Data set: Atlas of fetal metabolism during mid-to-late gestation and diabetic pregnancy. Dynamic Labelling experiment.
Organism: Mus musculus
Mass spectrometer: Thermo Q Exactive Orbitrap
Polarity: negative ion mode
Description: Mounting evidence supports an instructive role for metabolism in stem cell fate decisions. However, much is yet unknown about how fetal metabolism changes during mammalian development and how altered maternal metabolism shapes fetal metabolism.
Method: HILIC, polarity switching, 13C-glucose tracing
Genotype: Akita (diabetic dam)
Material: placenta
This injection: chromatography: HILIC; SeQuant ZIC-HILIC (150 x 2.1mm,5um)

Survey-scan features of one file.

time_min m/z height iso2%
7.70 174.0148 1.0e5 -
7.70 480.1810 6.5e4 -
7.70 316.1133 5.6e4 -
7.70 308.0972 4.5e4 -
7.70 185.0552 3.0e4 -
7.70 239.0151 2.5e4 -
7.70 236.0636 2.4e4 -
7.70 162.0755 2.3e4 -
7.70 296.0850 2.2e4 -
7.70 157.0601 1.9e4 -
7.75 260.8785 1.2e5 -
7.75 196.0686 9.8e4 -
7.75 326.8500 8.1e4 -
7.75 212.0427 7.6e4 -
7.75 596.0168 4.7e4 -
7.75 382.8160 4.1e4 -
7.75 178.9324 3.9e4 -
7.75 366.8420 3.9e4 -
7.75 258.0582 2.4e4 -
7.75 448.7873 2.3e4 -
7.75 269.8788 2.2e4 -
7.75 206.9099 2.1e4 -
7.75 314.0535 1.7e4 -
7.75 262.8766 1.7e4 -
7.75 253.9050 1.6e4 -
7.80 525.0530 1.6e5 -
7.80 347.9990 1.4e5 -
7.80 244.9044 1.2e5 -
7.80 150.0326 1.1e5 -
7.80 171.0395 8.0e4 -
7.80 253.0487 7.9e4 -
7.80 580.0433 7.6e4 -
7.80 173.0914 6.7e4 -
7.80 310.8761 5.5e4 -
7.80 498.0408 5.4e4 -
7.80 188.0095 3.4e4 -
7.80 123.9004 3.1e4 -
7.80 547.0348 2.8e4 -
7.80 203.9836 2.7e4 -
7.80 126.0015 1.5e4 -
7.80 432.8133 1.5e4 -
7.86 416.0246 1.5e5 -
7.86 258.0372 1.4e5 -
7.86 268.0848 1.0e5 -
7.86 571.0790 5.3e4 -
7.86 276.1096 4.7e4 -
7.86 347.0012 3.7e4 -
7.86 445.9725 3.2e4 -
7.86 530.1029 3.1e4 -
7.86 461.9468 3.0e4 -
7.86 348.1394 2.7e4 -
7.86 206.9485 2.6e4 -
7.86 350.8682 2.3e4 -
7.86 192.9893 2.2e4 -
7.86 94.9759 2.0e4 -
7.86 144.0438 1.7e4 -
7.86 230.0210 1.6e4 -
7.86 150.9783 1.5e4 -
7.86 381.2013 1.3e4 -
7.91 216.1339 1.7e5 -
7.91 360.9827 1.4e5 -
7.91 73.0280 1.1e5 -
7.91 280.0214 1.0e5 -
7.91 366.9909 8.4e4 -
7.91 382.9647 7.4e4 -
7.91 138.0268 6.1e4 -
7.91 188.9377 6.1e4 -
7.91 648.1960 4.8e4 -
7.91 443.1384 4.1e4 -
7.91 121.0003 4.0e4 -
7.91 337.0540 3.0e4 -
7.91 246.1446 2.9e4 -
7.91 174.9531 2.3e4 -
7.91 155.9452 2.2e4 -
7.91 339.0776 2.1e4 -
7.91 302.0843 2.0e4 -
7.91 156.9425 1.7e4 -
7.91 184.9664 1.7e4 -
7.91 160.9604 1.7e4 -
7.91 132.0649 1.6e4 -
7.91 199.0596 1.4e4 -
7.97 210.0270 1.7e5 -
7.97 426.1596 8.4e4 -
7.97 228.9305 5.6e4 -
7.97 455.1518 5.2e4 -
7.97 232.0090 5.1e4 -
7.97 162.9587 4.6e4 -
7.97 232.9233 4.0e4 -
7.97 377.0838 3.8e4 -
7.97 173.9558 3.6e4 -
7.97 425.1283 2.3e4 -
7.97 199.0541 1.7e4 -
7.97 198.9527 1.5e4 -
7.97 170.0806 1.4e4 -
7.97 187.0599 1.4e4 -
7.97 250.1435 1.3e4 -
7.97 236.1040 1.3e4 -
7.97 294.9021 1.3e4 -
8.03 644.0270 2.0e5 -
8.03 650.0349 1.7e5 -
8.03 282.0373 1.4e5 -
8.03 145.0126 1.3e5 -
8.03 611.0873 9.0e4 -
8.03 666.0089 8.6e4 -
8.03 341.1070 8.1e4 -
8.03 305.5423 7.0e4 -
8.03 243.0472 6.1e4 -
8.03 194.9043 5.6e4 -
8.03 687.9904 5.2e4 -
8.03 404.1025 3.9e4 -
8.03 132.9218 3.2e4 -
8.03 343.1230 2.9e4 -
8.03 151.5190 2.7e4 -
8.03 305.0404 2.3e4 -
8.03 189.0756 2.0e4 -
8.03 201.0755 1.3e4 -
8.09 290.0869 1.8e5 -
8.09 427.0402 1.0e5 -
8.09 221.0652 9.3e4 -
8.09 103.0385 8.5e4 -
8.09 401.0037 7.8e4 -
8.09 251.0022 7.3e4 -
8.09 635.1190 6.5e4 -
8.09 140.0700 5.7e4 -
8.09 283.9308 5.6e4 -
8.09 122.0231 4.8e4 -
8.09 337.0763 3.9e4 -
8.09 166.0130 3.1e4 -
8.09 150.0382 1.9e4 -
8.14 260.0876 1.6e5 -
8.14 769.0719 1.3e5 -
8.14 201.9847 1.3e5 -
8.14 198.0522 1.2e5 -
8.14 168.9891 1.2e5 -
8.14 177.9661 1.1e5 -
8.14 202.0706 1.0e5 -
8.14 267.9569 8.9e4 -
8.14 346.9750 8.4e4 -
8.14 396.1126 8.2e4 -
8.14 217.9588 7.7e4 -
8.14 239.0329 7.6e4 -
8.14 791.0537 6.7e4 -
8.14 279.9148 6.6e4 -
8.14 201.0502 5.8e4 -
8.14 294.0817 4.3e4 -
8.14 588.0722 3.6e4 -
8.14 331.0702 3.0e4 -
8.14 177.0389 2.4e4 -
8.14 427.9631 2.2e4 -
8.14 94.9822 2.1e4 -
8.14 159.0648 1.7e4 -
8.14 156.0108 1.5e4 -
8.14 127.0384 1.3e4 -
8.20 180.0027 1.7e5 -
8.20 466.0116 1.5e5 -
8.20 444.0299 1.4e5 -
8.20 318.9852 1.3e5 -
8.20 263.9408 1.2e5 -
8.20 589.0205 1.2e5 -
8.20 140.0037 1.1e5 -
8.20 290.9664 8.7e4 -
8.20 210.9852 6.4e4 -
8.20 340.9959 6.2e4 -
8.20 160.0234 6.0e4 -
8.20 246.0719 5.4e4 -
8.20 281.9514 4.2e4 -
8.20 140.0020 3.8e4 -
8.20 463.9756 3.7e4 -
8.20 426.0443 2.9e4 -
8.20 392.0113 2.9e4 -
8.20 276.0824 2.9e4 -
8.20 497.0996 2.8e4 -
8.20 329.0538 2.6e4 -
8.20 228.0265 2.4e4 -
8.20 269.2111 1.6e4 -
8.20 223.9929 1.5e4 -
8.25 105.0177 1.5e5 -
8.25 351.0979 1.4e5 -
8.25 422.9698 1.4e5 -
8.25 241.9587 1.0e5 -
8.25 221.0587 8.6e4 -
8.25 141.0074 7.5e4 -
8.25 448.1110 5.7e4 -
8.25 303.0932 3.5e4 -
8.25 228.0611 3.4e4 -
8.25 148.0420 3.3e4 -
8.25 397.1281 2.2e4 -
8.31 400.9877 1.8e5 -
8.31 439.0836 1.0e5 -
8.31 335.9641 9.2e4 -
8.31 138.9785 8.0e4 -
8.31 275.9433 7.7e4 -
8.31 231.0259 6.9e4 -
8.31 246.9905 3.9e4 -
8.31 261.0061 3.9e4 -
8.31 163.0232 3.5e4 -
8.31 395.9015 3.3e4 -
8.31 542.9278 3.2e4 -
8.31 399.0443 3.0e4 -
8.31 425.9960 3.0e4 -
